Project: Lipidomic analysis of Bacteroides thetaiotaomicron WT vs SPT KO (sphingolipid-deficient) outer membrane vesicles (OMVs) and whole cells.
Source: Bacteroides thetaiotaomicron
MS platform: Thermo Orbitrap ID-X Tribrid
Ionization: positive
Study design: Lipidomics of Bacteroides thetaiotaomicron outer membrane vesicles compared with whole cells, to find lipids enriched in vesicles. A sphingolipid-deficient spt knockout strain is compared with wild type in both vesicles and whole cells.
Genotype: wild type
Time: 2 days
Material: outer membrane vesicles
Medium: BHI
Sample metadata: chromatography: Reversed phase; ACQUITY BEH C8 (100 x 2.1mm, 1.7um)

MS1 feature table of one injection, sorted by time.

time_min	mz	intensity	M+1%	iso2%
7.48	299.258	8.5e4	16	-
7.48	817.523	8.5e4	86	-
7.48	829.016	8.0e4	-	-
7.48	981.473	5.4e4	-	-
7.48	1048.458	5.3e4	-	-
7.49	594.507	2.8e5	39	10
7.49	572.525	1.1e5	32	-
7.49	839.505	9.2e4	33	-
7.49	547.473	8.1e4	30	-
7.49	505.329	6.4e4	28	-
7.49	769.487	2.8e5	42	10
7.49	807.434	8.4e4	62	-
7.50	786.513	3.0e5	45	-
7.50	791.469	1.3e5	31	-
7.50	552.197	8.0e4	49	30
7.50	546.473	6.6e4	-	-
7.50	505.387	6.4e4	-	-
7.50	461.363	5.3e4	-	-
7.52	505.290	9.6e4	33	-
7.53	966.455	1.8e5	-	-
7.53	578.512	7.4e4	45	-
7.53	836.999	6.2e4	-	-
7.54	904.484	3.3e5	51	-
7.54	842.514	2.8e5	-	-
7.54	612.496	1.5e5	39	-
7.54	918.500	1.2e5	46	-
7.54	980.470	1.2e5	-	-
7.54	822.538	1.1e5	29	-
7.54	838.503	9.9e4	-	-
7.54	972.471	9.1e4	52	-
7.54	635.461	8.0e4	-	-
7.54	921.474	6.8e4	-	-
7.54	986.487	6.5e4	61	-
7.54	840.007	6.0e4	-	-
7.54	483.345	5.3e4	39	-
7.54	828.514	6.3e4	117	-
7.55	651.426	5.0e4	51	-
7.56	968.789	2.8e5	68	25
7.56	709.549	2.5e5	42	9
7.56	694.466	1.7e5	40	-
7.56	1077.973	1.5e5	57	21
7.56	566.455	1.3e5	32	-
7.56	573.492	5.9e4	-	-
7.56	537.451	1.2e5	45	-
7.57	663.508	9.7e4	43	-
7.58	521.381	1.0e5	29	-
7.58	581.562	9.0e4	44	-
7.58	680.486	5.1e4	-	-
7.58	579.546	1.6e5	37	-
7.58	516.426	1.3e5	29	-
7.59	569.385	2.0e5	33	-
7.59	617.475	9.6e4	-	-
7.60	572.489	1.7e5	-	-
7.60	698.498	1.2e5	44	-
7.60	564.430	1.1e5	24	-
7.60	450.873	6.8e4	-	-
7.60	374.880	5.5e4	-	-
7.60	677.523	1.6e5	40	-
7.60	452.870	1.5e5	-	-
7.60	454.867	1.1e5	-	-
7.61	648.460	1.1e5	47	-
7.62	456.864	5.3e4	-	-
7.63	503.455	2.9e5	27	-
7.64	519.402	1.9e5	41	-
7.64	539.526	7.5e4	-	-
7.64	848.447	6.2e4	-	-
7.64	568.409	6.2e4	-	-
7.64	937.387	5.7e4	-	-
7.64	902.420	5.2e4	-	-
7.65	282.204	1.4e5	-	-
7.65	703.972	7.2e4	-	-
7.65	951.402	5.6e4	-	-
7.66	564.394	5.2e4	-	-
7.68	548.429	1.3e5	27	-
7.68	525.451	1.1e5	-	-
7.69	560.488	1.0e5	-	-
7.69	561.489	7.0e4	33	57
7.70	517.317	3.0e5	31	-
7.70	763.491	2.1e5	45	-
7.70	567.405	1.6e5	-	-
7.70	839.445	1.4e5	52	-
7.70	868.599	1.2e5	65	-
7.70	562.481	1.0e5	40	-
7.70	853.461	7.8e4	45	-
7.70	901.415	7.7e4	-	-
7.70	875.416	7.0e4	-	-
7.70	352.239	6.6e4	-	-
7.70	495.335	6.6e4	-	-
7.70	509.351	6.4e4	-	-
7.70	943.403	5.9e4	-	-
7.70	684.497	2.7e5	70	-
7.70	695.488	2.6e5	62	-
7.70	833.428	2.3e5	54	-
7.70	586.540	2.0e5	35	-
7.70	706.478	1.9e5	70	-
7.70	785.473	1.6e5	44	-
7.70	847.444	1.6e5	-	-
7.70	758.018	1.4e5	-	-
7.70	703.972	1.1e5	-	-
7.70	691.947	1.1e5	80	-
7.70	788.448	1.0e5	-	-
7.70	1330.038	9.7e4	58	-
7.70	394.215	9.3e4	43	-
7.70	1035.697	8.4e4	-	-
7.70	915.431	8.1e4	-	-
7.70	1049.728	7.5e4	79	-
7.70	766.466	7.3e4	54	-
7.70	1366.922	7.3e4	92	-
7.70	401.223	6.6e4	52	-
7.70	818.380	6.4e4	-	-
7.70	1002.728	6.2e4	-	-
7.70	777.474	5.8e4	-	-
7.70	688.939	5.8e4	-	-
7.70	740.472	5.2e4	88	-
7.70	1092.935	5.1e4	-	-
7.70	780.000	5.0e4	-	-
7.71	680.424	3.0e5	28	-
7.71	524.504	2.7e5	46	-
7.71	669.965	2.4e5	76	-
7.71	680.956	1.9e5	79	-
7.71	1300.975	1.8e5	74	-
7.71	734.428	1.3e5	39	-
7.71	1271.912	1.2e5	71	-
7.71	709.933	1.1e5	75	-
7.71	737.464	9.8e4	63	-
7.71	698.942	9.0e4	55	-
7.71	810.382	7.4e4	54	-
7.71	521.258	6.8e4	-	-
7.71	725.941	6.6e4	64	-
7.71	1322.957	6.5e4	-	-
7.71	1024.205	5.8e4	121	-
7.71	825.722	5.7e4	-	-
7.71	748.411	5.4e4	-	-
7.71	1013.716	5.3e4	-	-
7.71	824.398	5.1e4	-	-
7.71	761.429	5.1e4	-	-
7.71	495.441	4.0e5	39	-
7.71	674.407	2.9e5	40	-
7.71	742.395	2.5e5	47	-
7.71	720.413	2.3e5	33	-
7.71	804.365	1.1e5	-	-
7.71	756.410	9.2e4	35	-
7.71	379.248	9.0e4	-	-
7.71	600.520	8.6e4	-	-
7.71	1293.895	7.4e4	-	-
7.72	271.227	3.3e5	17	-
7.72	758.519	1.1e5	58	-
7.72	607.491	9.2e4	42	-
7.72	776.991	7.0e4	83	-
7.73	576.496	1.4e5	42	-
7.73	743.486	1.3e5	57	-
7.73	754.477	9.5e4	76	-
7.73	769.009	8.8e4	63	-
7.73	780.502	6.6e4	-	-
7.73	1477.080	5.8e4	-	-
7.73	612.520	6.4e4	-	-
7.74	523.376	2.7e5	31	-
7.74	831.539	1.6e5	91	-
7.74	994.485	1.4e5	58	-
7.74	932.515	1.2e5	59	-
7.74	851.015	9.7e4	-	-
7.74	592.528	7.2e4	41	-
7.74	765.468	6.7e4	-	-
7.74	854.022	5.9e4	78	-
7.75	856.529	2.9e5	46	13
7.75	285.242	2.3e5	21	-
7.75	552.536	2.2e5	46	-
7.75	980.470	1.9e5	63	23
7.75	257.211	1.4e5	-	-
7.75	853.521	1.3e5	36	-
7.75	842.529	1.2e5	72	-
7.75	986.487	1.0e5	56	-
7.75	935.490	6.7e4	-	-
7.75	554.514	5.4e4	-	-
7.75	885.008	5.1e4	-	-
7.75	925.711	3.4e5	63	25
7.75	649.476	2.7e5	47	-
7.75	821.449	1.3e5	59	-
7.75	485.420	1.2e5	-	-
7.75	243.196	9.0e4	-	-
7.75	1000.502	6.2e4	60	-
7.75	1062.473	5.1e4	56	-
7.76	783.502	3.6e5	43	-
7.76	805.484	1.3e5	34	-
7.76	645.524	5.5e4	-	-
7.76	631.491	5.2e4	-	-
7.77	299.258	2.0e5	22	-
7.77	723.565	1.0e5	46	-
7.77	666.445	6.8e4	-	-
7.77	889.435	6.0e4	-	-
7.78	583.470	2.1e5	42	-
7.78	450.349	9.0e4	-	-
7.79	662.501	1.4e5	53	-
7.79	449.342	1.0e5	-	-
7.79	530.837	5.3e4	-	-
7.79	390.371	1.8e5	36	-
7.79	504.838	5.5e4	-	-
7.81	392.881	5.5e4	-	-
7.81	665.442	2.2e5	-	-
7.81	644.521	1.5e5	-	-
